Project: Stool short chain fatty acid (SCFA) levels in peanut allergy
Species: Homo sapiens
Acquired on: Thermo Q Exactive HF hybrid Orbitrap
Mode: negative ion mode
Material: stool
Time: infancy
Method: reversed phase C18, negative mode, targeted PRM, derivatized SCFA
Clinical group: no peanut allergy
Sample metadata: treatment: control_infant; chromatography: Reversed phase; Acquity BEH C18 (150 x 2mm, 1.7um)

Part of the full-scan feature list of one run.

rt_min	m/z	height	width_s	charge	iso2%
7.58	282.0997	2.5e4	1	-	-
7.58	278.1258	2.4e4	3	-	-
7.59	187.0984	3.3e4	12	-	-
7.59	161.0559	3.2e4	10	-	-
7.59	253.0505	3.9e4	5	-	-
7.59	199.0834	3.4e4	6	-	-
7.59	231.0630	3.2e4	11	-	-
7.60	227.0572	4.3e4	15	-	-
7.60	318.1320	3.5e4	9	-	-
7.60	171.0401	3.4e4	6	-	-
7.60	276.0739	3.0e4	6	-	-
7.60	299.1009	2.9e4	2	-	-
7.60	282.0844	2.9e4	2	-	-
7.60	202.0816	2.8e4	11	-	-
7.60	180.0883	2.7e4	1	-	-
7.60	221.8002	3.3e4	2	-	-
7.60	154.9415	3.0e4	30	-	-
7.60	175.0981	2.9e4	2	-	-
7.61	255.1100	3.5e4	9	-	-
7.61	302.1372	2.8e4	3	-	-
7.61	163.0251	3.0e4	2	-	-
7.62	178.0250	5.0e4	14	-	-
7.62	150.0299	4.9e4	31	-	-
7.62	273.0743	4.5e4	9	-	-
7.62	311.1012	4.0e4	18	-	-
7.62	291.0849	3.9e4	16	-	-
7.62	346.1270	3.9e4	31	-	-
7.62	209.0578	3.9e4	8	-	-
7.62	317.1368	3.8e4	23	-	-
7.62	311.1376	3.7e4	14	-	-
7.62	277.0945	3.6e4	18	-	-
7.62	251.0898	3.6e4	12	-	-
7.62	249.0630	3.3e4	5	-	-
7.62	334.1269	3.3e4	3	-	-
7.62	315.1324	2.9e4	2	-	-
7.63	226.9177	2.6e4	5	-	-
7.63	199.0387	3.7e4	4	-	-
7.63	326.1009	3.6e4	26	-	-
7.63	182.0927	3.5e4	5	-	-
7.63	251.0686	3.5e4	3	-	-
7.63	332.1114	3.3e4	9	-	-
7.63	352.1277	3.3e4	4	-	-
7.63	367.1273	3.3e4	6	-	-
7.63	186.0435	3.1e4	3	-	-
7.63	170.0351	2.9e4	3	-	-
7.63	185.0576	2.9e4	4	-	-
7.64	241.0730	3.6e4	17	-	-
7.64	272.1266	3.3e4	5	-	-
7.64	240.0738	3.1e4	15	-	-
7.64	243.0631	3.0e4	3	-	-
7.64	189.9309	2.8e4	4	-	-
7.64	227.8941	2.6e4	8	-	-
7.65	343.1273	4.2e4	23	-	-
7.65	230.0784	3.7e4	5	-	-
7.65	310.1164	3.6e4	15	-	-
7.65	279.1212	3.4e4	6	-	-
7.66	174.0246	2.6e4	5	-	-
7.66	282.0845	2.5e4	4	-	-
7.67	282.0997	3.1e4	4	-	-
7.67	180.0883	3.1e4	5	-	-
7.67	221.8002	3.6e4	2	-	-
7.67	187.0064	2.6e4	6	-	-
7.67	333.1319	3.1e4	3	-	-
7.67	348.1327	2.8e4	6	-	-
7.68	287.0868	3.1e4	3	-	-
7.68	171.0402	2.8e4	2	-	-
7.68	251.0687	3.0e4	8	-	-
7.69	263.1049	3.2e4	26	-	-
7.69	263.1151	2.8e4	3	-	-
7.69	363.1326	2.7e4	4	-	-
7.69	187.0387	2.1e4	2	-	-
7.69	178.9771	3.5e4	31	-	-
7.70	266.1049	3.2e4	4	-	-
7.70	199.0826	3.1e4	9	-	-
7.70	259.1314	2.9e4	2	-	-
7.70	175.0506	2.7e4	3	-	-
7.70	347.1377	2.7e4	2	-	-
7.70	200.0825	2.5e4	3	-	-
7.70	172.0720	3.4e4	10	-	-
7.70	357.1431	3.3e4	24	-	-
7.70	322.1423	2.6e4	3	-	-
7.71	302.1372	2.4e4	2	-	-
7.72	187.0064	2.6e4	7	-	-
7.73	283.1314	3.8e4	33	-	-
7.73	290.1008	3.6e4	13	-	-
7.73	226.9178	3.0e4	12	-	-
7.73	154.9178	2.7e4	4	-	-
7.73	202.0813	2.7e4	3	-	-
7.73	193.0361	2.5e4	2	-	-
7.73	263.0788	4.2e4	26	-	-
7.73	279.0848	3.2e4	8	-	-
7.73	241.0498	2.8e4	4	-	-
7.73	299.9191	2.8e4	2	-	-
7.73	291.0074	2.4e4	2	-	-
7.74	175.0981	3.3e4	13	-	-
7.75	182.0928	3.2e4	18	-	-
7.75	329.1118	3.0e4	4	-	-
7.75	218.0568	2.9e4	6	-	-
7.76	195.9766	3.3e4	10	-	-
7.76	178.9482	3.8e4	12	-	-
7.76	310.1165	3.3e4	5	-	-
7.76	299.1010	2.9e4	5	-	-
7.77	265.1057	4.1e4	21	-	-
7.77	191.0761	3.8e4	12	-	-
7.77	231.0630	3.4e4	21	-	-
7.77	278.1259	3.4e4	10	-	-
7.77	282.0997	2.9e4	4	-	-
7.77	365.1480	2.6e4	2	-	-
7.77	310.1424	4.0e4	10	-	-
7.77	318.1321	4.0e4	6	-	-
7.77	300.1103	3.9e4	11	-	-
7.77	163.0252	3.9e4	12	-	-
7.77	338.1374	3.8e4	38	-	-
7.77	354.1323	3.8e4	13	-	-
7.77	320.1266	3.7e4	11	-	-
7.77	305.1369	3.7e4	3	-	-
7.77	291.1111	3.7e4	22	-	-
7.77	255.1101	3.6e4	5	-	-
7.77	291.0848	3.4e4	3	-	-
7.77	177.0662	3.4e4	17	-	-
7.77	349.1170	3.2e4	2	-	-
7.77	195.0599	3.2e4	5	-	-
7.77	284.1154	3.1e4	13	-	-
7.77	273.0743	3.1e4	2	-	-
7.77	180.0883	2.9e4	2	-	-
7.77	170.0352	2.8e4	9	-	-
7.77	344.1477	2.8e4	3	-	-
7.77	293.1270	2.7e4	4	-	-
7.77	209.0577	2.7e4	3	-	-
7.78	187.0386	2.6e4	3	-	-
7.80	195.8103	4.3e4	2	-	-
7.80	154.9415	2.8e4	1	-	-
7.80	154.9178	2.6e4	7	-	-
7.81	238.9315	2.7e4	1	-	-
7.81	180.9228	2.6e4	6	-	-
7.81	299.9192	2.4e4	3	-	-
7.81	206.9722	2.3e4	2	-	-
7.81	230.0781	2.8e4	2	-	-
7.81	199.0387	2.4e4	2	-	-
7.82	214.8326	2.5e4	7	-	-
7.82	174.0246	2.3e4	3	-	-
7.83	171.0402	3.4e4	4	-	-
7.83	276.0740	3.2e4	9	-	-
7.83	213.0628	3.0e4	3	-	-
7.83	346.1270	3.0e4	5	-	-
7.83	189.0605	3.0e4	3	-	-
7.83	352.1279	2.9e4	4	-	-
7.83	318.1210	2.7e4	3	-	-
7.83	249.0740	2.6e4	4	-	-
7.83	305.1369	2.5e4	4	-	-
7.83	240.0738	3.1e4	5	-	-
7.83	344.1115	2.5e4	4	-	-
7.83	357.1432	2.4e4	5	-	-
7.84	241.0498	2.8e4	3	-	-
7.84	180.0883	2.6e4	3	-	-
7.84	244.1030	2.6e4	3	-	-
7.85	156.0307	4.1e4	32	-	-
7.85	310.1165	3.4e4	5	-	-
7.85	311.1376	2.5e4	2	-	-
7.85	275.9186	4.1e4	20	-	-
7.85	221.8002	4.0e4	8	-	-
7.85	236.9293	3.8e4	12	-	-
7.85	223.7983	3.4e4	8	-	-
7.86	291.0075	2.6e4	4	-	-
7.86	178.0503	2.3e4	3	-	-
7.87	320.1266	2.8e4	2	-	-
7.87	172.0720	2.7e4	3	-	-
7.88	260.9164	2.9e4	4	-	-
7.88	152.9245	2.6e4	6	-	-
7.88	227.8941	2.4e4	3	-	-
7.88	196.0834	2.4e4	3	-	-
7.88	197.9225	2.3e4	2	-	-
7.88	182.9879	2.8e4	4	-	-
7.88	277.0094	4.4e4	31	-	-
7.88	212.8344	3.3e4	17	-	-
7.89	273.0744	2.9e4	3	-	-
7.89	334.1270	2.3e4	2	-	-
7.89	156.0769	3.3e4	11	-	-
7.89	232.9145	3.1e4	14	-	-
7.90	299.9192	2.3e4	3	-	-
7.90	205.9659	3.9e4	80	-	-
7.90	323.1013	2.5e4	4	-	-
7.91	161.0559	4.5e4	25	-	-
7.91	279.0848	3.2e4	4	-	-
7.91	175.0506	3.2e4	6	-	-
7.91	344.1113	2.9e4	10	-	-
7.91	321.1318	2.4e4	3	-	-
7.92	185.0576	4.2e4	7	-	-
7.93	236.0939	4.4e4	4	-	-
7.93	260.0901	4.0e4	41	-	-
7.93	293.1159	3.9e4	23	-	-
7.93	163.0252	3.8e4	2	-	-
7.93	199.0828	3.8e4	12	-	-
7.93	209.0577	3.7e4	16	-	-
7.93	282.0997	3.6e4	8	-	-
7.93	198.0667	3.5e4	3	-	-
7.93	241.0730	3.4e4	13	-	-
7.93	255.1100	3.3e4	7	-	-
7.93	215.0764	3.3e4	26	-	-
7.93	332.1116	3.3e4	6	-	-
7.93	320.1266	3.2e4	5	-	-
7.93	381.1432	3.1e4	3	-	-
7.93	188.0673	3.1e4	13	-	-
7.93	251.0899	3.1e4	15	-	-
7.93	291.0849	3.1e4	6	-	-
7.93	185.0675	2.9e4	2	-	-
7.93	308.1001	4.6e4	8	-	-
7.93	171.0402	4.3e4	11	-	-
7.93	290.1009	4.2e4	16	-	-
7.93	266.0791	4.0e4	8	-	-
7.93	367.1274	3.7e4	5	-	-
7.93	218.0568	3.4e4	2	-	-
7.93	299.1009	3.4e4	11	-	-
7.93	282.0844	3.1e4	2	-	-
7.93	172.0720	2.9e4	2	-	-
7.93	184.0357	2.8e4	4	-	-
7.94	265.9258	4.8e4	5	-	-
7.96	178.9482	3.3e4	10	-	-
7.96	221.8002	2.8e4	5	-	-
7.96	226.9177	2.4e4	4	-	-
7.96	317.1368	4.5e4	8	-	-
7.96	281.0897	3.5e4	10	-	-
7.96	189.0605	3.0e4	3	-	-
7.96	154.9415	2.9e4	2	-	-
7.97	180.9574	2.0e4	3	-	-
7.98	167.0355	3.9e4	35	-	-
7.98	170.0352	3.5e4	5	-	-
7.98	199.0834	3.4e4	4	-	-
7.98	221.0870	3.4e4	4	-	-
7.98	357.1432	2.7e4	6	-	-
7.98	281.1266	2.5e4	4	-	-
7.98	294.1211	4.2e4	62	-	-
7.98	366.1434	3.0e4	7	-	-
7.98	363.1328	2.9e4	2	-	-
7.98	249.0740	2.8e4	2	-	-
7.98	279.0848	2.7e4	3	-	-
7.98	324.1326	2.7e4	9	-	-
7.99	358.1272	4.3e4	26	-	-
7.99	251.0686	3.5e4	12	-	-
7.99	290.1162	2.8e4	2	-	-
8.00	173.9254	4.1e4	26	-	-
8.00	300.1104	3.6e4	7	-	-
8.00	188.0673	3.3e4	6	-	-
8.00	200.0824	3.3e4	7	-	-
8.01	195.9765	3.2e4	10	-	-
8.01	156.0769	3.6e4	4	-	-
8.01	348.1327	2.9e4	12	-	-
8.02	201.1126	2.9e4	6	-	-
8.02	227.8941	2.6e4	5	-	-
8.02	236.9293	3.4e4	16	-	-
8.02	260.9163	3.0e4	5	-	-
8.03	329.1370	2.7e4	4	-	-
8.04	163.0252	5.0e4	10	-	-
8.04	187.0984	4.3e4	24	-	-
8.04	263.1050	3.6e4	23	-	-
8.04	311.1012	3.6e4	17	-	-
8.04	174.0246	2.6e4	4	-	-
8.04	333.1220	4.6e4	7	-	-
8.04	336.1218	4.4e4	35	-	-
8.04	236.1151	4.2e4	26	-	-
8.04	199.0984	4.1e4	4	-	-
8.04	263.1150	3.8e4	2	-	-
8.04	269.0895	3.8e4	20	-	-
8.04	191.0762	3.7e4	13	-	-
8.04	332.1115	3.7e4	2	-	-
8.04	310.1424	3.7e4	10	-	-
8.04	302.1372	3.7e4	4	-	-
8.04	227.0573	3.6e4	16	-	-
8.04	341.1480	3.6e4	2	-	-
8.04	266.0795	3.6e4	4	-	-
8.04	177.0663	3.3e4	9	-	-
8.04	308.1002	3.2e4	4	-	-
8.04	352.1277	3.1e4	9	-	-
8.04	189.0605	3.0e4	8	-	-
8.05	318.1321	3.6e4	11	-	-
8.05	212.9826	3.4e4	4	-	-
8.05	236.0940	3.2e4	7	-	-
8.05	305.1369	2.6e4	2	-	-
8.05	210.0629	3.1e4	5	-	-
8.06	316.9479	2.4e4	2	-	-
8.06	257.0893	2.7e4	2	-	-
8.07	241.1206	4.5e4	54	-	-
8.07	347.1375	3.1e4	4	-	-
8.08	310.1164	3.8e4	5	-	-
8.08	159.0555	3.5e4	7	-	-
8.08	345.1320	3.2e4	3	-	-
8.08	349.1169	3.2e4	5	-	-
8.08	324.1326	3.0e4	3	-	-
8.09	212.8344	2.7e4	4	-	-
8.09	321.1317	3.4e4	11	-	-
8.09	175.0506	3.4e4	2	-	-
8.09	357.1432	3.1e4	4	-	-
8.09	239.9029	2.8e4	4	-	-
8.10	302.1373	3.4e4	2	-	-
8.10	282.0998	3.2e4	2	-	-
8.10	156.0769	3.1e4	4	-	-
8.10	185.0669	3.7e4	10	-	-
8.10	296.1001	3.6e4	1	-	-
8.10	202.0811	2.8e4	3	-	-
8.10	366.1433	2.7e4	3	-	-
8.10	263.1150	2.7e4	1	-	-
8.11	180.8989	2.9e4	6	-	-
8.12	298.1423	2.7e4	4	-	-
8.12	364.1280	2.6e4	2	-	-
8.13	290.1009	2.8e4	4	-	-
8.13	310.1165	2.7e4	2	-	-
8.14	156.0307	3.9e4	4	-	-
8.14	279.0848	3.4e4	2	-	-
8.14	266.1049	3.4e4	12	-	-
8.14	348.1328	3.4e4	5	-	-
8.14	266.0795	3.3e4	4	-	-
8.15	232.9145	3.7e4	4	-	-
8.15	260.9164	3.3e4	2	-	-
8.15	236.0940	3.2e4	4	-	-
8.15	233.1154	3.1e4	2	-	-
8.15	275.9187	2.9e4	2	-	-
8.15	258.0634	2.6e4	3	-	-
8.16	178.9482	2.9e4	2	-	-
8.16	207.8363	4.6e4	2	-	-
8.16	205.8392	4.3e4	4	-	-
8.16	221.8003	3.3e4	6	-	-
8.17	197.9018	3.4e4	7	-	-
8.18	205.9659	4.5e4	17	-	-
8.18	205.9357	3.8e4	10	-	-
8.19	268.1054	4.9e4	24	-	-
8.19	180.0883	3.9e4	4	-	-
8.19	363.1328	3.5e4	12	-	-
8.20	290.1260	4.7e4	25	-	-
8.20	241.0497	4.6e4	4	-	-
8.20	320.1266	4.5e4	12	-	-
8.20	266.1049	4.2e4	5	-	-
8.20	216.0776	4.0e4	4	-	-
8.20	228.1254	3.3e4	3	-	-
8.21	323.0748	4.5e4	4	-	-
8.21	327.0326	4.1e4	5	-	-
8.21	212.9826	3.3e4	7	-	-
8.21	195.9766	3.1e4	5	-	-
8.22	326.1010	4.9e4	11	-	-
8.22	264.0845	4.0e4	5	-	-
8.22	291.0849	3.6e4	5	-	-
8.23	174.0494	4.8e4	8	-	-
8.23	341.1481	4.6e4	4	-	-
8.23	254.0897	4.6e4	25	-	-
8.23	344.1478	4.6e4	3	-	-
8.23	266.0796	4.4e4	6	-	-
8.23	339.0876	3.7e4	4	-	-
8.23	301.1420	3.4e4	3	-	-
8.23	175.0981	3.0e4	2	-	-
8.23	213.0627	4.9e4	19	-	-
8.23	189.0605	4.9e4	5	-	-
8.23	352.1278	4.6e4	4	-	-
8.23	156.0769	4.6e4	6	-	-
8.23	199.0984	4.6e4	4	-	-
8.23	358.1273	4.5e4	5	-	-
8.23	193.0613	4.5e4	6	-	-
8.23	381.1434	4.4e4	6	-	-
8.23	317.1368	4.4e4	13	-	-
8.23	218.0569	4.4e4	4	-	-
8.23	321.1317	4.3e4	2	-	-
8.23	356.1479	4.1e4	2	-	-
8.23	345.1320	4.1e4	3	-	-
8.24	215.0764	5.0e4	11	-	-
8.24	240.0738	4.8e4	12	-	-
8.24	290.1009	4.8e4	6	-	-
8.25	303.9136	4.1e4	2	-	-
8.25	194.9237	4.1e4	3	-	-
8.25	191.0191	3.9e4	4	-	-
8.26	178.0251	3.7e4	10	-	-
8.26	310.1166	3.6e4	2	-	-
8.26	349.1170	3.6e4	7	-	-
8.26	329.1370	3.4e4	2	-	-
8.26	320.1266	3.4e4	3	-	-
8.26	241.0496	3.6e4	4	-	-
8.26	291.0849	3.6e4	2	-	-
8.27	175.9587	4.9e4	245	-	-
8.27	178.9483	3.1e4	3	-	-
8.28	318.1212	3.7e4	1	-	-
8.28	199.0984	3.3e4	3	-	-
8.29	317.1367	3.4e4	2	-	-
8.29	205.0919	3.2e4	3	-	-
8.29	258.9159	4.2e4	5	-	-
8.31	310.9312	4.6e4	55	-	-
8.31	266.1049	3.3e4	3	-	-
8.32	327.0325	5.0e4	4	-	-
8.32	438.0176	3.4e4	3	-	-
8.33	241.1019	4.9e4	4	-	-
8.33	352.1278	3.9e4	4	-	-
8.34	240.0737	3.9e4	4	-	-
8.34	381.1433	3.8e4	7	-	-
8.34	322.1424	3.8e4	5	-	-
8.35	448.2035	4.8e4	2	-	-
8.35	346.1271	4.8e4	32	-	-
8.35	367.1276	4.7e4	7	-	-
8.35	378.1436	4.7e4	5	-	-
8.35	360.1429	4.5e4	4	-	-
8.35	356.1479	4.5e4	3	-	-
8.35	337.1534	4.4e4	6	-	-
8.35	344.1115	4.3e4	4	-	-
8.35	188.0672	4.0e4	4	-	-
8.35	348.1328	4.9e4	15	-	-
